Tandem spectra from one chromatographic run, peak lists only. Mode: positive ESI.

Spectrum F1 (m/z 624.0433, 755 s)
picco 413.980 int. 3.4
picco 475.997 int. 3.4
picco 477.996 int. 6.4
picco 540.013 int. 15.2
picco 558.022 int. 4.9
picco 622.038 int. 100.0
picco 624.046 int. 3.2

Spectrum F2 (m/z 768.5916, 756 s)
picco 146.991 int. 6.6
picco 184.083 int. 100.0
picco 185.086 int. 5.7
picco 269.237 int. 3.8
picco 339.306 int. 7.3
picco 341.321 int. 21.8
picco 342.323 int. 4.4
picco 585.509 int. 5.0
picco 625.550 int. 8.1
picco 626.544 int. 5.2
picco 627.563 int. 44.4
picco 628.567 int. 22.4
picco 629.579 int. 5.2
picco 768.602 int. 5.4

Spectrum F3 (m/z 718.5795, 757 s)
picco 95.091 int. 4.2
picco 109.108 int. 4.8
picco 121.108 int. 3.9
picco 135.125 int. 5.1
picco 184.083 int. 11.9
picco 239.251 int. 10.3
picco 265.268 int. 9.2
picco 282.295 int. 4.4
picco 308.313 int. 8.7
picco 313.291 int. 4.6
picco 339.308 int. 5.3
picco 577.551 int. 100.0
picco 578.555 int. 39.5
picco 579.557 int. 11.7

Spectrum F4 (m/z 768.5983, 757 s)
picco 105.077 int. 6.8
picco 131.094 int. 6.6
picco 133.110 int. 5.5
picco 184.084 int. 100.0
picco 203.190 int. 11.0
picco 267.283 int. 5.0
picco 330.297 int. 6.6
picco 341.324 int. 55.1
picco 342.328 int. 13.4
picco 361.296 int. 6.2
picco 395.336 int. 5.9
picco 627.570 int. 98.3
picco 628.573 int. 50.3
picco 629.578 int. 14.4

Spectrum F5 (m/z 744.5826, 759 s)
picco 109.107 int. 8.5
picco 121.106 int. 6.7
picco 149.137 int. 8.5
picco 164.012 int. 7.7
picco 184.081 int. 100.0
picco 247.249 int. 7.1
picco 265.262 int. 15.2
picco 308.308 int. 11.4
picco 339.303 int. 10.5
picco 601.542 int. 13.6
picco 603.557 int. 85.7
picco 604.563 int. 36.8
picco 605.573 int. 25.1
picco 606.576 int. 12.4

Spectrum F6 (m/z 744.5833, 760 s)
picco 121.106 int. 6.3
picco 135.121 int. 6.1
picco 149.137 int. 3.7
picco 184.081 int. 44.5
picco 185.084 int. 3.8
picco 247.253 int. 5.4
picco 265.263 int. 17.1
picco 266.266 int. 3.7
picco 308.305 int. 6.8
picco 339.304 int. 8.7
picco 601.546 int. 3.8
picco 603.558 int. 100.0
picco 604.561 int. 38.6
picco 605.568 int. 19.8

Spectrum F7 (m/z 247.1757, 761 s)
picco 46.984 int. 11.6
picco 107.064 int. 9.8
picco 119.078 int. 9.1
picco 123.098 int. 8.8
picco 124.092 int. 100.0
picco 134.064 int. 10.2
picco 145.109 int. 9.5
picco 148.094 int. 20.4
picco 149.091 int. 9.3
picco 161.101 int. 8.9
picco 165.122 int. 13.7
picco 167.079 int. 9.3
picco 189.118 int. 8.9
picco 206.167 int. 11.1

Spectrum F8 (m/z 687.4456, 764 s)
picco 91.060 int. 11.6
picco 115.080 int. 10.6
picco 133.107 int. 11.2
picco 192.972 int. 11.1
picco 248.186 int. 9.5
picco 278.300 int. 8.9
picco 311.213 int. 10.9
picco 491.313 int. 11.4
picco 518.404 int. 11.2
picco 683.981 int. 12.1
picco 684.487 int. 9.5
picco 685.458 int. 19.9
picco 685.611 int. 17.4
picco 687.447 int. 100.0

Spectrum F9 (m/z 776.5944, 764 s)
picco 107.096 int. 14.8
picco 111.039 int. 16.2
picco 121.108 int. 20.2
picco 129.074 int. 14.3
picco 146.992 int. 24.7
picco 155.093 int. 14.5
picco 184.084 int. 70.8
picco 185.087 int. 20.2
picco 354.301 int. 15.5
picco 385.293 int. 100.0
picco 386.297 int. 40.5
picco 387.306 int. 18.5
picco 392.310 int. 46.7
picco 597.511 int. 29.3

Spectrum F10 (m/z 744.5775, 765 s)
picco 95.090 int. 3.7
picco 123.121 int. 3.2
picco 135.122 int. 3.9
picco 184.080 int. 7.5
picco 265.262 int. 10.7
picco 266.263 int. 3.2
picco 308.305 int. 6.9
picco 339.302 int. 4.3
picco 603.555 int. 100.0
picco 604.557 int. 40.2
picco 605.560 int. 8.9

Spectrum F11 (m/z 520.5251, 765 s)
picco 173.809 int. 9.5
picco 236.244 int. 14.1
picco 252.272 int. 20.9
picco 253.274 int. 18.6
picco 253.319 int. 10.4
picco 264.278 int. 100.0
picco 265.278 int. 28.1
picco 266.284 int. 10.9
picco 270.165 int. 12.4
picco 271.161 int. 18.1
picco 282.295 int. 16.3
picco 364.291 int. 9.4
picco 502.507 int. 12.0
picco 517.376 int. 9.5

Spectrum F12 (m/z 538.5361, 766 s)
picco 252.276 int. 13.1
picco 264.278 int. 100.0
picco 265.280 int. 19.8
picco 282.288 int. 16.7
picco 283.292 int. 4.5
picco 520.525 int. 3.2

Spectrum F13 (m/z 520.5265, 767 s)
picco 252.278 int. 10.4
picco 264.277 int. 100.0
picco 265.280 int. 23.0
picco 282.287 int. 21.2
picco 283.292 int. 3.4
picco 520.524 int. 3.1

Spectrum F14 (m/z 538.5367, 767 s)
picco 252.277 int. 11.3
picco 264.278 int. 100.0
picco 265.281 int. 19.7
picco 282.289 int. 13.6
picco 283.292 int. 3.1

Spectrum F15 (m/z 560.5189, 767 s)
picco 105.005 int. 2.5
picco 114.091 int. 2.1
picco 115.102 int. 1.8
picco 170.113 int. 2.3
picco 297.267 int. 1.7
picco 334.215 int. 2.1
picco 367.763 int. 2.4
picco 494.040 int. 2.5
picco 497.524 int. 2.0
picco 517.405 int. 1.7
picco 533.168 int. 2.2
picco 544.444 int. 1.7
picco 558.513 int. 1.8
picco 560.519 int. 100.0

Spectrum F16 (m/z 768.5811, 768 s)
picco 120.969 int. 14.8
picco 164.015 int. 36.2
picco 184.080 int. 100.0
picco 185.080 int. 14.3
picco 203.191 int. 17.2
picco 330.286 int. 9.4
picco 341.315 int. 17.1
picco 342.319 int. 18.0
picco 625.536 int. 33.2
picco 627.554 int. 56.5
picco 628.563 int. 22.2
picco 629.559 int. 14.1
picco 724.520 int. 11.6
picco 766.561 int. 25.2

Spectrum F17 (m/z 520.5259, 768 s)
picco 252.277 int. 14.1
picco 256.271 int. 3.8
picco 264.277 int. 100.0
picco 265.279 int. 21.5
picco 282.288 int. 18.0
picco 283.288 int. 4.7

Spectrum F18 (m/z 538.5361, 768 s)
picco 252.277 int. 9.8
picco 264.278 int. 100.0
picco 265.280 int. 17.7
picco 282.288 int. 14.5

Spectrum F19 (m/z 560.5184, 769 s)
picco 76.935 int. 2.6
picco 114.089 int. 2.2
picco 186.233 int. 2.1
picco 282.291 int. 2.1
picco 287.219 int. 3.1
picco 314.301 int. 2.4
picco 398.735 int. 2.3
picco 417.256 int. 2.7
picco 420.442 int. 2.3
picco 455.338 int. 2.2
picco 462.244 int. 2.6
picco 468.272 int. 2.3
picco 552.473 int. 2.1
picco 560.519 int. 100.0

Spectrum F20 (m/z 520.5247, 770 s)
picco 252.275 int. 13.6
picco 256.270 int. 3.8
picco 264.276 int. 100.0
picco 265.279 int. 20.0
picco 282.288 int. 17.9
picco 502.507 int. 3.0
picco 520.527 int. 3.1

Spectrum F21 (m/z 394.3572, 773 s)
picco 107.087 int. 16.6
picco 125.006 int. 14.3
picco 134.101 int. 25.7
picco 169.046 int. 12.5
picco 184.081 int. 44.9
picco 197.029 int. 13.2
picco 232.134 int. 10.3
picco 264.277 int. 14.8
picco 265.277 int. 18.4
picco 303.241 int. 17.7
picco 334.101 int. 13.2
picco 340.367 int. 11.9
picco 349.236 int. 15.0
picco 394.358 int. 100.0

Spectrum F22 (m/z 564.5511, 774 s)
picco 234.230 int. 5.4
picco 250.261 int. 18.5
picco 251.258 int. 5.4
picco 252.272 int. 9.1
picco 262.262 int. 100.0
picco 263.262 int. 28.1
picco 264.277 int. 32.7
picco 265.279 int. 11.5
picco 280.272 int. 21.4
picco 280.332 int. 5.1
picco 281.273 int. 9.4
picco 282.287 int. 5.5
picco 529.542 int. 4.8
picco 546.541 int. 9.0

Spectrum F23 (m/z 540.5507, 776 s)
picco 109.106 int. 15.7
picco 252.277 int. 22.8
picco 254.289 int. 21.9
picco 256.271 int. 59.3
picco 264.277 int. 99.7
picco 265.285 int. 21.8
picco 266.291 int. 75.4
picco 267.295 int. 36.1
picco 282.284 int. 21.6
picco 284.305 int. 93.9
picco 285.307 int. 24.5
picco 302.312 int. 17.1
picco 522.538 int. 100.0
picco 523.541 int. 23.7

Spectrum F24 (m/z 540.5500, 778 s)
picco 109.111 int. 8.3
picco 254.289 int. 17.7
picco 256.270 int. 61.5
picco 264.275 int. 36.8
picco 265.276 int. 10.8
picco 266.292 int. 57.2
picco 267.294 int. 20.1
picco 284.302 int. 76.3
picco 285.304 int. 25.7
picco 302.314 int. 13.4
picco 504.525 int. 13.0
picco 522.539 int. 100.0
picco 523.547 int. 42.7
picco 524.543 int. 11.5

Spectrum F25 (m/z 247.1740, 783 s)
picco 77.017 int. 10.4
picco 95.089 int. 14.4
picco 107.063 int. 24.8
picco 117.966 int. 8.6
picco 124.090 int. 100.0
picco 124.120 int. 13.4
picco 125.093 int. 9.5
picco 148.092 int. 23.9
picco 165.120 int. 26.2
picco 188.134 int. 13.9
picco 189.121 int. 13.9
picco 190.053 int. 9.0
picco 200.111 int. 9.0
picco 202.109 int. 8.6

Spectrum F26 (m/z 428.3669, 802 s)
picco 158.958 int. 4.3
picco 165.084 int. 4.3
picco 176.072 int. 4.6
picco 176.959 int. 3.6
picco 205.185 int. 4.5
picco 235.074 int. 4.4
picco 245.161 int. 3.7
picco 312.263 int. 3.6
picco 381.063 int. 3.7
picco 386.305 int. 4.0
picco 408.398 int. 3.9
picco 413.349 int. 4.4
picco 426.354 int. 3.8
picco 428.367 int. 100.0

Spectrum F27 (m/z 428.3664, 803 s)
picco 126.869 int. 6.8
picco 149.029 int. 5.8
picco 162.086 int. 5.5
picco 187.002 int. 6.1
picco 190.893 int. 5.5
picco 195.071 int. 7.0
picco 200.987 int. 6.7
picco 221.075 int. 6.8
picco 335.759 int. 7.5
picco 342.078 int. 6.3
picco 343.259 int. 5.6
picco 372.313 int. 6.0
picco 426.357 int. 7.9
picco 428.366 int. 100.0

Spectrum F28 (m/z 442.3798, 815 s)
picco 153.054 int. 7.0
picco 170.983 int. 5.7
picco 184.998 int. 9.2
picco 215.135 int. 6.9
picco 281.135 int. 6.5
picco 289.066 int. 6.4
picco 306.022 int. 7.1
picco 326.199 int. 9.2
picco 327.203 int. 10.7
picco 328.216 int. 6.9
picco 371.191 int. 7.9
picco 372.141 int. 6.2
picco 426.351 int. 7.0
picco 442.377 int. 100.0

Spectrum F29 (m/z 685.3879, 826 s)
picco 164.936 int. 10.7
picco 322.948 int. 7.7
picco 416.189 int. 10.4
picco 431.357 int. 5.8
picco 523.124 int. 9.5
picco 553.279 int. 7.2
picco 554.317 int. 7.7
picco 627.842 int. 9.7
picco 665.403 int. 5.6
picco 669.629 int. 6.9
picco 670.566 int. 6.9
picco 683.329 int. 5.8
picco 683.385 int. 16.4
picco 685.390 int. 100.0

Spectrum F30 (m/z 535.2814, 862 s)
picco 131.075 int. 10.6
picco 134.989 int. 11.7
picco 204.048 int. 9.5
picco 222.915 int. 11.9
picco 226.873 int. 9.2
picco 288.126 int. 9.5
picco 335.783 int. 10.2
picco 351.106 int. 10.7
picco 426.771 int. 10.9
picco 453.752 int. 9.4
picco 532.352 int. 18.3
picco 533.346 int. 11.7
picco 533.541 int. 13.2
picco 535.282 int. 100.0

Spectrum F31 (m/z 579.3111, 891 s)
picco 90.969 int. 9.9
picco 168.023 int. 9.7
picco 238.886 int. 9.4
picco 279.103 int. 9.5
picco 310.294 int. 12.2
picco 327.199 int. 27.9
picco 328.205 int. 10.4
picco 344.210 int. 10.1
picco 375.215 int. 10.1
picco 441.187 int. 9.0
picco 446.232 int. 9.4
picco 472.489 int. 13.0
picco 576.375 int. 10.4
picco 579.311 int. 100.0

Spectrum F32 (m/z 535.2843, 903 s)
picco 132.976 int. 13.7
picco 184.972 int. 14.0
picco 231.074 int. 13.0
picco 233.093 int. 15.4
picco 233.145 int. 23.1
picco 234.163 int. 14.2
picco 271.086 int. 12.5
picco 284.804 int. 15.4
picco 339.962 int. 16.6
picco 343.195 int. 14.5
picco 361.759 int. 13.7
picco 426.770 int. 12.8
picco 531.353 int. 15.4
picco 535.284 int. 100.0

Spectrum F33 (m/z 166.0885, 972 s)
picco 107.054 int. 7.3
picco 108.051 int. 3.6
picco 108.900 int. 4.1
picco 109.070 int. 7.1
picco 119.051 int. 3.7
picco 123.086 int. 11.2
picco 124.054 int. 3.5
picco 124.081 int. 100.0
picco 125.085 int. 19.2
picco 135.082 int. 3.9
picco 147.087 int. 3.8
picco 148.082 int. 3.7
picco 149.067 int. 5.1
picco 164.127 int. 3.7

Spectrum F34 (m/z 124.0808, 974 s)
picco 93.058 int. 6.8
picco 95.055 int. 7.4
picco 96.078 int. 4.8
picco 97.031 int. 4.9
picco 106.059 int. 9.2
picco 107.057 int. 13.5
picco 108.057 int. 6.4
picco 108.074 int. 6.3
picco 109.099 int. 7.8
picco 110.079 int. 7.0
picco 121.072 int. 6.4
picco 122.078 int. 4.2
picco 122.094 int. 6.1
picco 124.081 int. 100.0

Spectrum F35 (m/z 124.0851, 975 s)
picco 106.065 int. 9.5
picco 107.059 int. 24.3
picco 108.062 int. 10.3
picco 108.079 int. 8.1
picco 109.073 int. 11.2
picco 120.076 int. 16.0
picco 121.096 int. 8.6
picco 122.098 int. 12.0
picco 124.084 int. 100.0

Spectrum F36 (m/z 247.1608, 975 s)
picco 107.058 int. 9.0
picco 124.085 int. 100.0
picco 125.087 int. 12.0
picco 148.084 int. 29.0
picco 149.086 int. 3.9
picco 165.109 int. 15.1
picco 189.108 int. 4.3

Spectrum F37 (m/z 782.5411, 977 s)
picco 137.128 int. 4.3
picco 146.977 int. 100.0
picco 184.068 int. 46.6
picco 226.946 int. 4.3
picco 265.247 int. 3.4
picco 577.499 int. 30.4
picco 578.500 int. 10.1
picco 599.481 int. 52.6
picco 600.483 int. 32.8
picco 601.488 int. 7.4
picco 723.468 int. 51.0
picco 724.472 int. 21.0
picco 725.480 int. 7.9
picco 782.542 int. 61.1

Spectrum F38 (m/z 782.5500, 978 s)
picco 146.979 int. 100.0
picco 184.070 int. 28.9
picco 265.245 int. 4.8
picco 467.244 int. 5.4
picco 577.505 int. 32.6
picco 578.508 int. 12.4
picco 579.521 int. 5.2
picco 599.488 int. 34.7
picco 600.489 int. 19.4
picco 601.494 int. 5.4
picco 723.479 int. 38.6
picco 724.483 int. 14.4
picco 725.478 int. 4.7
picco 782.549 int. 49.1

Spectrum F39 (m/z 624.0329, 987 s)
picco 393.970 int. 4.8
picco 455.987 int. 4.1
picco 475.993 int. 3.9
picco 477.988 int. 5.8
picco 540.006 int. 12.5
picco 558.015 int. 4.6
picco 622.029 int. 100.0

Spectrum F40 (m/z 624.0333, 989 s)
picco 415.970 int. 3.1
picco 477.989 int. 5.2
picco 540.005 int. 13.9
picco 558.017 int. 4.1
picco 622.029 int. 100.0

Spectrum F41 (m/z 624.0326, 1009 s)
picco 393.969 int. 3.9
picco 475.993 int. 3.8
picco 477.987 int. 5.8
picco 540.005 int. 12.6
picco 558.014 int. 4.1
picco 622.029 int. 100.0

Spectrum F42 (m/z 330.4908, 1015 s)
picco 156.885 int. 21.3
picco 172.861 int. 69.8
picco 190.873 int. 100.0
picco 200.867 int. 28.6
picco 201.866 int. 20.7
picco 202.869 int. 23.9
picco 203.877 int. 18.7
picco 208.883 int. 71.6
picco 218.866 int. 27.5
picco 226.892 int. 47.0
picco 244.865 int. 18.7
picco 246.864 int. 22.0
picco 254.885 int. 23.1
picco 264.871 int. 32.0

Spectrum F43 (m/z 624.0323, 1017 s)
picco 393.969 int. 3.7
picco 475.992 int. 3.1
picco 477.988 int. 6.2
picco 540.005 int. 12.0
picco 558.014 int. 4.8
picco 622.029 int. 100.0

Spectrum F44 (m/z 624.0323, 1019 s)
picco 393.969 int. 3.1
picco 477.988 int. 5.2
picco 540.004 int. 11.4
picco 558.013 int. 4.4
picco 622.029 int. 100.0

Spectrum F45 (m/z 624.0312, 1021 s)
picco 477.987 int. 5.0
picco 540.005 int. 13.8
picco 558.015 int. 3.6
picco 622.029 int. 100.0

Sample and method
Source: Homo sapiens
Instrument: maXis
Preparation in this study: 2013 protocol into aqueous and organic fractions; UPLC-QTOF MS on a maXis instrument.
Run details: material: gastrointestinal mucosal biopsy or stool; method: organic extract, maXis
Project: Human dataset
Keywords: Human, Gastrointestinal tract
MassIVE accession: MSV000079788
